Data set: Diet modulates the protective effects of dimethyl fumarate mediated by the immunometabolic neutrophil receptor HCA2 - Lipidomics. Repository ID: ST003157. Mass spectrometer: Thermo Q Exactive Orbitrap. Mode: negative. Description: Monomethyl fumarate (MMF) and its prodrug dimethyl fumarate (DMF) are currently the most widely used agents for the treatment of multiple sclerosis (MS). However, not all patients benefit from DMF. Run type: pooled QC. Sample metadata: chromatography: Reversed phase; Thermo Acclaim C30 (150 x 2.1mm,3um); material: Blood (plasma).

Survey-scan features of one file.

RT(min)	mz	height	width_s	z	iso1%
6.79	1056.444	5.5e4	6	1	46
6.83	769.503	1.4e5	12	1	54
6.83	730.510	1.2e5	9	1	42
6.83	611.409	9.2e4	8	1	44
6.83	796.525	5.5e4	7	-	-
6.83	792.861	4.5e4	57	-	-
6.83	1124.430	4.3e4	6	-	-
6.83	1184.692	4.2e4	11	-	-
6.83	712.493	3.5e4	24	-	-
6.85	621.437	5.6e5	10	1	40
6.85	772.514	1.5e5	22	1	56
6.85	846.587	8.4e4	12	1	53
6.85	687.469	8.2e4	12	-	-
6.85	790.567	7.0e4	12	1	52
6.85	665.464	5.1e4	8	-	-
6.85	316.948	3.6e4	60	-	-
6.89	923.497	7.5e5	12	1	46
6.89	991.485	5.6e5	11	1	48
6.89	1195.447	1.9e5	10	1	67
6.89	1263.433	1.4e5	11	1	71
6.89	1049.443	1.2e5	11	-	-
6.89	777.493	1.1e5	11	-	-
6.89	709.506	1.1e5	11	-	-
6.89	913.469	1.1e5	8	-	-
6.89	1331.419	9.8e4	8	-	-
6.89	522.392	9.6e4	10	-	-
6.89	1073.487	8.9e4	11	-	-
6.89	1141.475	8.7e4	12	-	-
6.89	937.513	8.5e4	8	-	-
6.89	983.456	7.9e4	8	-	-
6.89	1117.429	7.9e4	11	1	66
6.89	1008.472	7.7e4	26	-	-
6.89	868.515	6.9e4	10	-	-
6.89	1399.407	6.8e4	8	-	-
6.89	1209.462	6.6e4	5	-	-
6.89	866.555	5.6e4	14	-	-
6.89	967.524	5.4e4	5	-	-
6.89	586.451	4.4e4	8	-	-
6.89	859.958	3.8e4	10	-	-
6.91	1059.472	4.4e5	11	1	42
6.91	1127.459	3.3e5	11	1	48
6.91	686.521	3.0e5	9	1	46
6.91	604.461	3.0e5	14	1	42
6.91	762.507	2.3e5	15	1	46
6.91	890.517	2.2e5	11	1	61
6.91	816.540	2.2e5	18	1	52
6.91	732.526	1.8e5	11	-	-
6.91	1530.045	1.6e5	7	-	-
6.91	1532.833	1.5e5	11	1	66
6.91	958.504	1.4e5	12	1	73
6.91	1026.492	1.2e5	12	-	-
6.91	843.518	1.1e5	14	1	69
6.91	981.455	1.1e5	12	-	-
6.91	845.482	1.0e5	12	-	-
6.91	818.498	9.8e4	24	-	-
6.91	1005.501	8.6e4	11	-	-
6.91	1162.463	7.6e4	9	-	-
6.91	1185.417	7.2e4	8	-	-
6.91	1076.458	6.4e4	24	-	-
6.97	1516.835	3.9e5	11	1	85
6.97	968.513	3.3e5	11	-	-
6.97	1473.828	1.7e5	24	-	-
6.97	1289.755	1.5e5	11	1	62
6.97	869.527	9.7e4	19	1	52
6.97	763.561	7.1e4	9	-	-
7.00	900.526	4.4e5	10	1	37
7.00	806.497	2.2e5	12	1	34
7.00	1189.755	1.9e5	12	1	70
7.00	994.449	1.6e5	13	1	53
7.00	1227.746	1.3e5	11	-	-
7.00	1188.482	1.0e5	24	-	-
7.00	993.491	9.6e4	22	-	-
7.00	792.540	8.9e4	17	-	-
7.00	884.534	8.2e4	37	-	-
7.03	1191.770	5.0e5	9	1	74
7.03	790.485	4.8e5	14	1	39
7.03	969.610	4.6e5	9	1	65
7.03	1574.738	3.2e5	11	1	116
7.03	858.472	3.1e5	14	1	51
7.03	926.460	2.4e5	17	-	-
7.03	1254.764	2.4e5	9	-	-
7.03	1102.522	1.8e5	11	1	72
7.03	652.456	1.7e5	11	-	-
7.03	1062.434	1.4e5	13	1	49
7.03	481.426	1.4e5	34	-	-
7.03	1642.730	1.4e5	8	-	-
7.03	1120.495	1.4e5	27	1	61
7.03	736.522	1.3e5	22	-	-
7.03	592.434	1.2e5	9	-	-
7.03	961.523	1.2e5	17	-	-
7.03	926.504	6.0e4	11	-	-
7.03	531.441	5.2e4	33	-	-
7.08	916.532	5.2e5	20	1	49
7.08	966.547	5.1e5	13	1	60
7.08	1034.535	2.9e5	13	1	50
7.08	838.539	2.2e5	11	1	65
7.08	1052.507	1.9e5	22	1	62
7.08	1131.749	1.5e5	7	-	-
7.08	505.426	6.3e4	18	-	-
7.08	768.482	5.8e4	8	-	-
7.12	1017.499	6.3e5	14	1	56
7.12	749.545	6.0e5	11	1	51
7.12	984.520	2.8e5	20	1	56
7.12	689.523	2.4e5	14	-	-
7.12	1153.475	2.4e5	15	1	68
7.12	819.516	1.7e5	24	-	-
7.12	803.508	1.6e5	11	-	-
7.12	1007.470	1.2e5	13	-	-
7.12	789.576	8.8e4	9	-	-
7.12	963.528	8.7e4	26	-	-
7.12	862.560	8.4e4	14	-	-
7.12	1009.471	6.6e4	27	-	-
7.12	898.519	5.3e4	13	-	-
7.12	870.586	5.3e4	24	-	-
7.12	845.573	5.0e4	29	-	-
7.14	949.512	7.8e5	14	1	51
7.14	688.492	7.1e5	16	1	41
7.14	1085.487	3.7e5	13	1	53
7.14	842.555	2.3e5	16	-	-
7.14	1446.097	2.2e5	9	1	85
7.14	1514.087	1.9e5	9	1	97
7.14	1650.063	1.6e5	9	-	-
7.14	952.475	1.5e5	13	1	53
7.14	843.503	1.5e5	9	-	-
7.14	1221.460	1.4e5	23	1	63
7.14	735.521	1.4e5	11	-	-
7.14	1583.078	1.3e5	7	-	-
7.14	762.539	1.3e5	14	-	-
7.14	1289.448	1.3e5	23	1	45
7.14	939.483	1.3e5	11	1	62
7.14	871.497	1.2e5	9	1	53
7.14	895.541	1.0e5	14	-	-
7.14	1787.030	7.9e4	9	-	-
7.14	760.565	7.5e4	11	-	-
7.14	1144.443	6.9e4	20	-	-
7.14	1167.489	5.5e4	21	-	-
7.19	1167.700	8.2e5	11	1	50
7.19	1474.827	6.0e5	11	1	78
7.19	816.501	3.1e5	13	1	38
7.19	794.498	2.9e5	11	-	-
7.19	844.512	2.5e5	13	-	-
7.19	884.488	2.0e5	15	-	-
7.19	1235.687	1.6e5	9	-	-
7.19	1020.464	1.4e5	18	-	-
7.19	1542.815	1.2e5	13	1	107
7.19	734.476	6.0e4	11	-	-
7.19	1075.457	5.7e4	11	-	-
7.19	830.525	5.4e4	9	-	-
7.23	1151.705	4.7e5	11	1	73
7.23	1081.699	2.3e5	11	1	63
7.23	645.510	2.0e5	9	-	-
7.23	1088.449	8.6e4	9	-	-
7.23	763.563	8.2e4	11	-	-
7.23	844.568	7.7e4	23	-	-
7.23	1499.077	6.2e4	9	-	-
7.23	678.472	5.4e4	9	-	-
7.27	866.516	6.4e5	11	1	49
7.27	670.526	5.8e5	11	1	41
7.27	934.504	5.2e5	14	1	49
7.27	716.533	4.4e5	11	1	49
7.27	1002.492	3.5e5	14	1	52
7.27	1070.479	2.8e5	11	1	54
7.27	1127.707	2.3e5	9	1	61
7.27	1396.794	2.2e5	16	1	83
7.27	1138.467	2.1e5	11	1	49
7.27	1287.742	1.8e5	8	1	61
7.27	1206.454	1.5e5	11	-	-
7.27	1219.691	1.0e5	9	-	-
7.27	706.503	9.0e4	8	-	-
7.27	1274.441	7.4e4	9	1	84
7.27	1195.692	6.9e4	9	-	-
7.27	992.463	6.4e4	14	-	-
7.27	1464.787	6.3e4	9	1	66
7.27	1060.451	5.6e4	9	-	-
7.29	873.671	8.9e4	17	1	73
7.33	760.492	3.7e5	12	1	46
7.33	630.477	1.5e5	11	-	-
7.33	810.505	1.5e5	9	1	65
7.33	828.479	8.0e4	9	-	-
7.37	592.434	7.8e5	16	1	40
7.37	1078.522	6.7e5	16	1	67
7.37	818.555	5.4e5	15	1	42
7.37	1146.510	4.1e5	13	1	79
7.37	1214.497	2.8e5	15	1	71
7.37	1282.484	2.1e5	13	1	48
7.37	1722.091	1.8e5	11	1	108
7.37	481.426	1.7e5	36	-	-
7.37	888.576	1.3e5	13	1	55
7.37	1350.471	1.2e5	12	-	-
7.37	1068.493	1.2e5	13	1	49
7.37	1000.506	1.1e5	16	1	80
7.37	932.519	9.5e4	13	1	74
7.37	778.513	8.6e4	11	-	-
7.37	1782.041	7.6e4	14	-	-
7.37	1019.485	7.5e4	13	-	-
7.37	788.431	7.1e4	14	-	-
7.37	1095.510	7.0e4	10	-	-
7.37	1629.090	6.8e4	13	-	-
7.37	1418.459	6.3e4	13	-	-
7.37	924.406	6.1e4	11	-	-
7.37	1578.073	5.7e4	14	1	103
7.37	758.536	5.5e4	17	-	-
7.37	1365.975	5.4e4	10	-	-
7.37	719.487	4.2e4	14	-	-
7.41	960.519	8.1e5	19	1	53
7.41	1028.507	5.7e5	17	1	63
7.41	1096.493	4.0e5	16	1	61
7.41	1164.481	2.3e5	16	1	72
7.41	1654.105	1.9e5	11	1	104
7.41	864.532	1.9e5	13	1	45
7.41	1232.467	1.8e5	16	1	47
7.41	1859.069	1.7e5	8	-	-
7.41	1790.079	1.6e5	11	1	108
7.41	720.444	1.3e5	13	-	-
7.41	770.499	1.1e5	12	-	-
7.41	1423.813	9.9e4	11	-	-
7.41	1300.456	9.7e4	17	-	-
7.41	891.550	9.2e4	13	-	-
7.41	1092.539	8.9e4	10	-	-
7.41	956.564	8.5e4	11	-	-
7.41	886.543	8.5e4	15	-	-
7.41	1646.066	8.3e4	16	1	71
7.41	1714.051	7.8e4	20	-	-
7.41	786.529	7.4e4	23	-	-
7.41	1730.048	7.2e4	12	-	-
7.41	828.558	7.1e4	13	-	-
7.41	503.408	6.2e4	23	-	-
7.41	1160.525	5.8e4	13	-	-
7.41	1137.485	4.9e4	17	-	-
7.41	1832.046	4.0e4	18	1	164
7.47	978.491	6.4e5	14	1	52
7.47	1046.478	4.8e5	14	1	46
7.47	771.566	4.2e5	17	1	49
7.47	1554.073	2.8e5	12	1	66
7.47	1604.087	2.6e5	12	1	115
7.47	721.550	2.6e5	14	1	50
7.47	1672.078	2.5e5	14	1	109
7.47	831.503	2.5e5	21	-	-
7.47	1740.064	2.5e5	14	1	103
7.47	1640.036	2.2e5	14	1	61
7.47	1623.064	2.1e5	14	-	-
7.47	870.585	1.7e5	18	-	-
7.47	1808.052	1.7e5	12	1	134
7.47	1690.053	1.6e5	14	1	101
7.47	1876.038	1.4e5	12	1	94
7.47	1758.040	1.4e5	14	-	-
7.47	1250.439	1.3e5	12	-	-
7.47	1894.013	1.2e5	14	-	-
7.47	1826.029	1.1e5	12	1	130
7.47	711.545	1.0e5	19	-	-
7.47	1709.026	1.0e5	12	-	-
7.47	839.557	8.3e4	17	-	-
7.47	868.570	8.1e4	16	-	-
7.47	1962.999	5.9e4	12	-	-
7.47	1087.475	3.8e4	15	-	-
7.51	901.544	4.7e5	12	1	57
7.51	820.514	3.5e5	14	-	-
7.51	1114.465	2.7e5	14	1	61
7.51	1182.452	2.1e5	12	-	-
7.51	900.475	1.0e5	12	-	-
7.51	855.502	8.7e4	23	-	-
7.51	579.439	8.5e4	42	-	-
7.51	1776.008	7.3e4	16	-	-
7.57	710.477	2.2e5	12	-	-
7.57	1372.792	1.6e5	12	-	-
7.57	1852.040	8.9e4	17	1	109
7.61	1004.506	7.7e5	20	1	64
7.61	1271.747	7.1e5	14	1	78
7.61	632.493	5.7e5	13	-	-
7.61	1072.494	4.3e5	20	1	63
7.61	907.534	3.9e5	13	-	-
7.61	705.555	3.0e5	10	-	-
7.61	781.487	2.6e5	16	1	52
7.61	1140.481	2.5e5	22	1	69
7.61	1531.074	2.4e5	13	-	-
7.61	1598.067	2.0e5	17	-	-
7.61	1666.052	1.8e5	13	-	-
7.61	844.570	1.7e5	20	1	61
7.61	1208.470	1.2e5	23	-	-
7.61	1734.045	1.1e5	16	1	108
7.61	792.516	8.8e4	13	-	-
7.61	1063.469	8.2e4	15	-	-
7.67	786.508	8.2e5	14	1	50
7.67	1742.079	7.5e5	17	1	93
7.67	1556.088	4.6e5	17	1	128
7.67	559.473	4.4e5	20	1	44
7.67	847.597	4.0e5	14	1	65
7.67	1624.076	3.6e5	20	1	120
7.67	1580.086	2.6e5	17	1	113
7.67	1692.065	2.4e5	17	1	114
7.67	795.519	2.3e5	13	-	-
7.67	1760.052	2.0e5	35	1	109
7.67	1946.037	1.8e5	14	-	-
7.67	2498.609	1.7e5	20	-	-
7.67	2431.626	1.4e5	23	-	-
7.67	1828.038	1.2e5	20	-	-
7.67	745.503	8.6e4	17	-	-
7.67	405.189	8.0e4	58	-	-
7.67	1018.523	7.6e4	14	-	-
7.67	581.454	6.9e4	16	-	-
7.73	1122.509	7.2e5	17	1	55
7.73	1792.095	7.1e5	11	-	-
7.73	864.575	5.5e5	14	1	49
7.73	796.514	5.2e5	17	1	52
7.73	1810.068	4.6e5	17	1	107
7.73	840.531	4.3e5	14	1	51
7.73	361.163	4.2e5	65	1	24
7.73	1190.497	3.8e5	17	1	65
7.73	1879.055	3.1e5	17	-	-
7.73	1648.080	2.5e5	20	1	111
7.73	2481.644	2.4e5	14	-	-
7.73	894.586	2.3e5	14	-	-
7.73	976.505	2.0e5	14	1	82
7.73	1698.094	1.8e5	17	1	120
7.73	1766.082	1.3e5	14	-	-
7.73	909.523	1.1e5	20	-	-
7.73	2567.598	1.0e5	36	-	-
7.73	1834.065	1.0e5	14	-	-
7.73	1783.061	8.8e4	28	1	164
7.79	862.561	5.1e5	14	1	41
7.79	1799.050	4.1e5	17	1	22
7.79	1630.105	2.9e5	20	1	105
7.79	808.550	2.6e5	19	-	-
7.79	2617.596	1.1e5	26	-	-
7.79	2646.568	1.1e5	23	-	-
7.79	1802.043	1.1e5	22	-	-
7.84	1613.062	7.3e5	13	1	97
7.84	1732.068	5.8e5	13	-	-
7.84	1740.030	5.7e5	12	1	42
7.84	1129.469	4.7e5	9	-	-
7.84	1637.059	4.4e5	9	-	-
7.84	1681.044	4.1e5	13	-	-
7.84	1706.053	2.9e5	17	-	-
7.84	1808.019	2.7e5	18	-	-
7.84	704.542	2.5e5	13	-	-
7.84	1876.007	2.2e5	15	-	-
7.84	2545.583	1.9e5	12	1	128
7.84	939.522	1.9e5	10	-	-
7.84	1007.510	1.4e5	20	-	-
7.84	2512.606	1.2e5	12	1	145
7.84	942.495	1.1e5	12	-	-
7.90	1775.052	7.8e5	15	1	80
7.90	1843.035	4.3e5	12	1	93
7.90	602.482	3.3e5	12	-	-
7.90	771.519	3.0e5	16	1	51
7.90	2521.586	2.7e5	23	1	73
7.90	2556.594	2.5e5	15	1	111
7.90	1911.026	2.0e5	18	-	-
7.90	2499.609	1.9e5	36	1	104
7.90	2613.558	1.5e5	15	1	108
7.90	2657.570	1.4e5	32	1	71
7.90	2681.545	1.2e5	15	-	-
7.90	1788.073	1.1e5	35	-	-
7.95	840.577	7.4e5	15	1	46
7.95	816.532	5.5e5	12	1	53
7.95	1632.120	5.5e5	18	1	100
7.95	1582.104	5.4e5	15	1	95
7.95	1700.111	4.0e5	18	1	77
7.95	1650.092	3.5e5	18	1	95
7.95	1765.039	2.7e5	12	1	58
7.95	2420.623	2.7e5	15	-	-
7.95	2624.583	2.5e5	15	1	81
7.95	2488.606	2.4e5	12	1	154
7.95	976.550	1.6e5	19	-	-
7.95	2580.597	1.6e5	15	-	-
7.95	1125.558	1.5e5	12	-	-
7.95	2693.565	1.4e5	36	-	-
7.95	2432.639	1.4e5	20	-	-
7.95	2364.655	1.2e5	23	-	-
7.95	979.524	1.0e5	16	-	-
8.00	1019.510	7.3e5	16	1	66
8.00	1812.081	5.0e5	18	1	121
8.00	1801.065	4.9e5	18	1	138
8.00	2447.643	4.1e5	9	-	-
8.00	1087.497	3.9e5	19	1	54
8.00	826.496	3.5e5	12	-	-
8.00	1719.072	3.3e5	31	1	63
8.00	1869.050	3.2e5	19	1	95
8.00	843.551	3.1e5	16	1	40
8.00	2583.618	2.9e5	12	1	78
8.00	1768.090	2.9e5	19	1	102
8.00	752.523	2.8e5	13	-	-
8.00	1880.065	2.8e5	29	1	102
8.00	2572.593	1.7e5	12	-	-
8.00	2595.620	1.6e5	12	-	-
8.00	1937.039	1.5e5	22	1	94
8.00	941.493	1.4e5	16	-	-
8.00	911.536	1.4e5	12	-	-
8.00	2649.576	1.1e5	12	1	102
8.00	2005.027	1.1e5	22	-	-
8.00	2464.617	1.0e5	19	-	-
8.00	2640.587	1.0e5	29	1	130
8.00	2590.586	9.6e4	22	-	-
8.00	2708.572	9.3e4	23	-	-
8.05	1615.078	6.8e5	13	1	112
8.05	684.542	4.6e5	13	-	-
8.05	1683.058	4.0e5	25	1	125
8.05	1751.044	3.0e5	19	1	110
8.05	782.498	2.9e5	13	-	-
8.05	968.563	2.3e5	16	1	46
